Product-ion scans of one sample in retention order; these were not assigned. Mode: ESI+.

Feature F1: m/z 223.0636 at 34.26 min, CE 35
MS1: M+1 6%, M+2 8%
# major [above 40% of base peak]
207.072
# moderate [10-40%]
208.077
# minor [below 10%]
209.049 210.076

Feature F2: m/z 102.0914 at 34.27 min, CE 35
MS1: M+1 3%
# major [above 40% of base peak]
84.117 85.075 98.949
# moderate [10-40%]
70.075

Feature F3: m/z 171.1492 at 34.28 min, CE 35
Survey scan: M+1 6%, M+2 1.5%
# major [above 40% of base peak]
89.115
# moderate [10-40%]
72.100
# minor [below 10%]
130.152 143.188 150.127 153.186

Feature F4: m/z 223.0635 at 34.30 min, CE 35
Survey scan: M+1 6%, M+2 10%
# major [above 40% of base peak]
207.048
# minor [below 10%]
209.032

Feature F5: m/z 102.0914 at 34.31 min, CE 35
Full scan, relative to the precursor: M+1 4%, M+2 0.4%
# major [above 40% of base peak]
60.102 81.627 90.406
# minor [below 10%]
74.121 85.188

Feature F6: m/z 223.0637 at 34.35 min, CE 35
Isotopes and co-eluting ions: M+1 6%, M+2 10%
# major [above 40% of base peak]
207.043
# minor [below 10%]
209.004

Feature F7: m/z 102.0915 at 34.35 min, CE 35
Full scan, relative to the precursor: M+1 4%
# major [above 40% of base peak]
89.859
# minor [below 10%]
61.901 74.966 83.988

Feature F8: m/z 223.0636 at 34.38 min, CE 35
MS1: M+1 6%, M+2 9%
# major [above 40% of base peak]
207.041
# moderate [10-40%]
208.099
# minor [below 10%]
209.043

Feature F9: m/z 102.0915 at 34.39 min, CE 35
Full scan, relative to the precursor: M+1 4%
# major [above 40% of base peak]
89.909
# minor [below 10%]
84.073 98.931

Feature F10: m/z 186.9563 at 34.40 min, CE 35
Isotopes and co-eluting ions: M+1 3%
# major [above 40% of base peak]
145.951
# moderate [10-40%]
97.049 115.051 125.047 143.071
# minor [below 10%]
128.996 142.147 163.944

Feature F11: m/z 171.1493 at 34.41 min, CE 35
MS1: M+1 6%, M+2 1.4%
# major [above 40% of base peak]
89.098
# moderate [10-40%]
72.107
# minor [below 10%]
130.024 143.062 153.168

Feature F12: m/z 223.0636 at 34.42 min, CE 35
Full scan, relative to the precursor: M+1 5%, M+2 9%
# major [above 40% of base peak]
207.106
# moderate [10-40%]
208.143
# minor [below 10%]
209.069

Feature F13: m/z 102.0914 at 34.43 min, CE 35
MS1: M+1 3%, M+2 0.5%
# major [above 40% of base peak]
60.139 81.599
# moderate [10-40%]
90.423
# minor [below 10%]
74.144

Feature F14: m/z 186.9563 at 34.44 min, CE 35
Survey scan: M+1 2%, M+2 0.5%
# major [above 40% of base peak]
145.930
# moderate [10-40%]
97.020 115.056 124.992 143.065
# minor [below 10%]
88.091 129.007 138.010 142.157 163.965

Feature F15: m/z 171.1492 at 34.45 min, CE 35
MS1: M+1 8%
# major [above 40% of base peak]
89.104
# minor [below 10%]
130.117 153.157

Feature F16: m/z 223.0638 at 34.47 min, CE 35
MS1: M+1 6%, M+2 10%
# major [above 40% of base peak]
207.056
# moderate [10-40%]
208.078
# minor [below 10%]
209.048

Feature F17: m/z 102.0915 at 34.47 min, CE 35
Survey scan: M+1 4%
# major [above 40% of base peak]
60.169 81.719
# moderate [10-40%]
90.514
# minor [below 10%]
74.201 89.900

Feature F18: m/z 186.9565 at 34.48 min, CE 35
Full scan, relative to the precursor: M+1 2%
# major [above 40% of base peak]
145.983
# moderate [10-40%]
97.061 115.002 125.063 143.105
# minor [below 10%]
129.027 163.929 169.142

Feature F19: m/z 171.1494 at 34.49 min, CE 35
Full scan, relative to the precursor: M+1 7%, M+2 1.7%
# major [above 40% of base peak]
89.122
# minor [below 10%]
130.079 153.155

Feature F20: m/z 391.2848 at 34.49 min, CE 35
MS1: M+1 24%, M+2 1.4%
# major [above 40% of base peak]
149.164
# moderate [10-40%]
166.981 260.328 278.848 341.213 342.257
# minor [below 10%]
298.948 327.678 356.361 359.036 360.093 372.808 374.124

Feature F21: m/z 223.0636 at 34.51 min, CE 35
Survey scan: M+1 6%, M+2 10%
# major [above 40% of base peak]
207.070
# moderate [10-40%]
208.046
# minor [below 10%]
183.080 209.094

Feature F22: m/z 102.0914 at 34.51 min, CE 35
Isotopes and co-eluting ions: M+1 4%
# major [above 40% of base peak]
89.882
# minor [below 10%]
84.106 98.985

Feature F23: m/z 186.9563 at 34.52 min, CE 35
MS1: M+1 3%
# major [above 40% of base peak]
145.933
# moderate [10-40%]
97.007 115.055 125.064 142.977
# minor [below 10%]
128.947 136.088 163.974

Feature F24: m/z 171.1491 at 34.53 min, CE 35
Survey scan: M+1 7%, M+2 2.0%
# major [above 40% of base peak]
89.118
# minor [below 10%]
130.041 153.166

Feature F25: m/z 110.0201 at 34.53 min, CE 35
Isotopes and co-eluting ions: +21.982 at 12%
# major [above 40% of base peak]
82.069 99.876 106.084 108.145
# moderate [10-40%]
66.945 95.065

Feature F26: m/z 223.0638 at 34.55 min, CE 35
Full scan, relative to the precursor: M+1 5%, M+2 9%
# major [above 40% of base peak]
207.083
# moderate [10-40%]
208.046
# minor [below 10%]
209.042

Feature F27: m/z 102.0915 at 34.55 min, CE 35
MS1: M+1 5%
# major [above 40% of base peak]
60.122 81.568 90.396
# minor [below 10%]
74.156 85.161

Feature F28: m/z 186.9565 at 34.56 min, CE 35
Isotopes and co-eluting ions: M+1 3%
# major [above 40% of base peak]
145.920
# moderate [10-40%]
97.056 115.018 125.055 143.040
# minor [below 10%]
129.004 142.179 163.909

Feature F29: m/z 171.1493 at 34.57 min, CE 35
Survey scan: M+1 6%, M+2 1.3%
# major [above 40% of base peak]
89.103
# minor [below 10%]
129.953 153.127 156.204

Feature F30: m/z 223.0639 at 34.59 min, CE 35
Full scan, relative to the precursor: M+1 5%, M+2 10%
# major [above 40% of base peak]
207.080
# moderate [10-40%]
208.089
# minor [below 10%]
182.882 209.050

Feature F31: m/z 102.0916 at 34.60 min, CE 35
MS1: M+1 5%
# major [above 40% of base peak]
60.161 81.658
# moderate [10-40%]
90.357
# minor [below 10%]
74.291

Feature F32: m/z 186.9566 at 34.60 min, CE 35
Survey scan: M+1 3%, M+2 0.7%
# major [above 40% of base peak]
145.955
# moderate [10-40%]
97.010 115.044 125.049 143.046
# minor [below 10%]
129.091 135.943 163.901

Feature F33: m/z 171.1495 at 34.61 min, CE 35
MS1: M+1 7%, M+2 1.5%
# major [above 40% of base peak]
130.161
# moderate [10-40%]
101.099 111.134 125.132 135.144 141.092 143.049 149.995 162.012
# minor [below 10%]
83.094 100.099 113.115 127.101 148.027 154.092 156.179 158.945

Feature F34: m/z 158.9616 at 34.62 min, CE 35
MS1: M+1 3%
# major [above 40% of base peak]
96.974
# moderate [10-40%]
115.000
# minor [below 10%]
101.049 117.085 117.961 129.009 138.170 141.080

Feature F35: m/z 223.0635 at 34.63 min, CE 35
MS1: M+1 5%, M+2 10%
# major [above 40% of base peak]
207.061
# moderate [10-40%]
208.072
# minor [below 10%]
209.034

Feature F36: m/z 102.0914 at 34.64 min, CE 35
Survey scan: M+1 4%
# major [above 40% of base peak]
60.149 81.562
# moderate [10-40%]
90.357
# minor [below 10%]
74.145 85.151

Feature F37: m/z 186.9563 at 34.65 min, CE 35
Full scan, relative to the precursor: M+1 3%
# major [above 40% of base peak]
145.951
# moderate [10-40%]
97.033 115.100 125.059 143.047
# minor [below 10%]
128.967 142.162 163.984

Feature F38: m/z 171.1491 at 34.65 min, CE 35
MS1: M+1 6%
# major [above 40% of base peak]
130.128 135.150
# moderate [10-40%]
109.110 111.097 127.141 148.074 150.084 156.187
# minor [below 10%]
60.053 89.948 93.111 113.076 125.989 130.960 139.003 141.096 155.137

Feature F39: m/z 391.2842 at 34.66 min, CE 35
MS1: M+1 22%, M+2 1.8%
# major [above 40% of base peak]
149.132
# moderate [10-40%]
166.998 278.842 341.279 342.265 372.988
# minor [below 10%]
259.108 259.950 356.309 360.238 373.843

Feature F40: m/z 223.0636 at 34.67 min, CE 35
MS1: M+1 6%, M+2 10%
# major [above 40% of base peak]
207.073
# moderate [10-40%]
208.080
# minor [below 10%]
183.034 204.969 209.010

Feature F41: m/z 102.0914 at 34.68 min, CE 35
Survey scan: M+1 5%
# major [above 40% of base peak]
60.163 81.661
# moderate [10-40%]
90.409
# minor [below 10%]
74.158

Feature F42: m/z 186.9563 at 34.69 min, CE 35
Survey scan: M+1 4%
# major [above 40% of base peak]
145.933
# moderate [10-40%]
97.098 114.974 124.968 143.038
# minor [below 10%]
128.983 138.149 142.035 163.931 169.100

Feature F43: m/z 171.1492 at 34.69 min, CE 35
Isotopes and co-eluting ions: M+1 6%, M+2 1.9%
# major [above 40% of base peak]
130.042 143.173 150.137 156.178
# moderate [10-40%]
57.055 100.082 111.151 129.128 135.111 139.122 158.912
# minor [below 10%]
79.069 112.081 115.084 125.160 142.123 156.919 158.074

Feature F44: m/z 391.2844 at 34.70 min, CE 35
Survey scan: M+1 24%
# major [above 40% of base peak]
149.102 278.892
# moderate [10-40%]
167.093 341.276 342.316
# minor [below 10%]
194.951 259.145 260.246 260.864 347.348 356.187 360.005 372.800

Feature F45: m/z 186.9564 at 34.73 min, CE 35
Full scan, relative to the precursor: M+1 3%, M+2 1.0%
# major [above 40% of base peak]
145.978
# moderate [10-40%]
97.041 114.933 125.088 143.107
# minor [below 10%]
129.048 142.065 163.856

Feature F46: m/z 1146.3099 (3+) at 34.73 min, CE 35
# major [above 40% of base peak]
1488.901
# moderate [10-40%]
1082.349 1134.360 1223.884 1274.317 1445.350 1479.881
# minor [below 10%]
896.859 932.363 991.132 1059.567 1104.243 1117.965 1128.288 1167.300 1203.331 1280.146 1344.350 1387.756 1436.575 1480.789 1486.325

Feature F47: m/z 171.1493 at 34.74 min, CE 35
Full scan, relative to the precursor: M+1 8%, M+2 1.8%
# major [above 40% of base peak]
89.098
# moderate [10-40%]
72.078
# minor [below 10%]
130.009 153.028

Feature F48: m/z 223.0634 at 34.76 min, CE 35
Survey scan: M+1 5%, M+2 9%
# major [above 40% of base peak]
207.047
# moderate [10-40%]
208.077
# minor [below 10%]
205.019 209.069

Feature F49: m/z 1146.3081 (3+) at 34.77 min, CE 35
# major [above 40% of base peak]
1489.143
# moderate [10-40%]
1025.939 1117.856 1223.934 1387.629 1445.552 1480.066
# minor [below 10%]
443.080 932.715 976.093 991.283 1082.101 1082.703 1134.569 1167.205 1203.379 1274.241 1280.076 1280.820 1344.480 1480.954 1546.059

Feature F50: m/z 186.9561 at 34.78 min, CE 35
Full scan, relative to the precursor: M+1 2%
# major [above 40% of base peak]
145.952
# moderate [10-40%]
97.014 115.093 125.077 142.988
# minor [below 10%]
88.084 129.048 142.149 163.996

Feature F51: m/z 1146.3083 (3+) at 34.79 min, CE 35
# major [above 40% of base peak]
1479.861 1488.776 1489.425
# moderate [10-40%]
1025.756 1042.179 1117.579 1223.644 1344.968 1387.671 1445.231 1448.714
# minor [below 10%]
329.895 443.274 743.040 758.487 932.626 1088.509 1109.473 1128.506 1298.176 1481.373 1951.275

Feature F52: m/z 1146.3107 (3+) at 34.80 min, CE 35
# major [above 40% of base peak]
1489.637
# moderate [10-40%]
1082.456 1224.296 1388.237 1480.255
# minor [below 10%]
976.664 991.254 1025.673 1026.433 1083.439 1117.896 1167.412 1203.328 1274.451 1280.900 1387.436 1389.042 1445.335 1445.958 1446.726 1481.136 1488.585

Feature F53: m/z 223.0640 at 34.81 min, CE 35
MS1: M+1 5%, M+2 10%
# major [above 40% of base peak]
207.092
# minor [below 10%]
208.961

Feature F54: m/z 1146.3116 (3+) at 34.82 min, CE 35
# major [above 40% of base peak]
1489.562
# moderate [10-40%]
1082.725 1118.269 1134.780 1167.854 1224.513 1388.431 1445.772 1480.206 1488.856
# minor [below 10%]
932.759 976.359 991.322 1026.198 1082.052 1223.702 1274.403 1280.279 1280.891 1344.700 1387.473 1480.903

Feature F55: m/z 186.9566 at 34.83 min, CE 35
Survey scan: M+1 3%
# major [above 40% of base peak]
145.926
# moderate [10-40%]
97.081 114.985 125.059 143.028
# minor [below 10%]
88.074 128.972 163.966

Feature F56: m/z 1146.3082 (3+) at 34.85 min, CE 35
# major [above 40% of base peak]
1489.539
# moderate [10-40%]
1223.991 1388.527 1445.583
# minor [below 10%]
443.024 976.051 976.718 991.314 1025.946 1082.129 1082.770 1117.648 1118.419 1167.515 1224.721 1274.318 1280.532 1281.450 1387.598 1446.480 1480.146 1481.031

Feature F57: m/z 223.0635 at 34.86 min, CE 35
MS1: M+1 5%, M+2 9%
# major [above 40% of base peak]
207.058
# minor [below 10%]
208.981

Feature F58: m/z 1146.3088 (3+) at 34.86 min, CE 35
# major [above 40% of base peak]
1489.208
# moderate [10-40%]
1082.437 1118.266 1134.728 1167.792 1224.154 1274.325 1280.882 1388.522 1445.996 1480.285 1490.011
# minor [below 10%]
443.025 932.791 976.494 991.271 1025.583 1026.310 1344.626 1387.503 1445.355 1481.029

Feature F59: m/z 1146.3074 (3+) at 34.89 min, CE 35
# major [above 40% of base peak]
1489.250 1490.549
# moderate [10-40%]
976.779 1026.256 1082.636 1104.420 1118.377 1167.509 1223.928 1224.874 1280.449 1387.562 1388.658 1445.961 1480.488 1489.892
# minor [below 10%]
932.793 975.996 991.203 1117.691 1274.454 1281.423

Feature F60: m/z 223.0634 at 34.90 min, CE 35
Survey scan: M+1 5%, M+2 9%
# major [above 40% of base peak]
207.037
# minor [below 10%]
208.976

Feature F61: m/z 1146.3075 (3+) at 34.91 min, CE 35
# major [above 40% of base peak]
1479.892 1488.895
# moderate [10-40%]
976.354 1024.343 1025.639 1030.387 1082.092 1086.499 1117.580 1134.147 1167.160 1223.660 1253.246 1280.212 1387.695 1445.256 1589.223
# minor [below 10%]
1104.388 1323.725 1461.810 1486.662 1490.079

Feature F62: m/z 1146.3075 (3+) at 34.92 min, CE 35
# major [above 40% of base peak]
1489.855
# moderate [10-40%]
1118.439 1134.837 1223.992 1446.035 1480.597 1488.854
# minor [below 10%]
442.930 932.862 976.484 991.303 1025.938 1082.449 1083.253 1167.528 1224.811 1274.271 1280.627 1281.419 1388.319 1389.095 1481.423

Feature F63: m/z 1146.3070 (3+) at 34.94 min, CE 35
# major [above 40% of base peak]
1489.610
# moderate [10-40%]
1025.754 1224.014 1388.564 1446.073
# minor [below 10%]
932.741 976.366 991.470 1026.713 1082.192 1083.000 1117.972 1167.926 1203.186 1224.975 1274.298 1280.365 1281.084 1344.692 1387.554 1480.511 1491.053

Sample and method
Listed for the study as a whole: Physcomitrium patens, blank sample
Instrument: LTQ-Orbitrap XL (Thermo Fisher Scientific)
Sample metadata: tissue: gametophore; strain: Gransden; organism: Physcomitrium patens
Dataset: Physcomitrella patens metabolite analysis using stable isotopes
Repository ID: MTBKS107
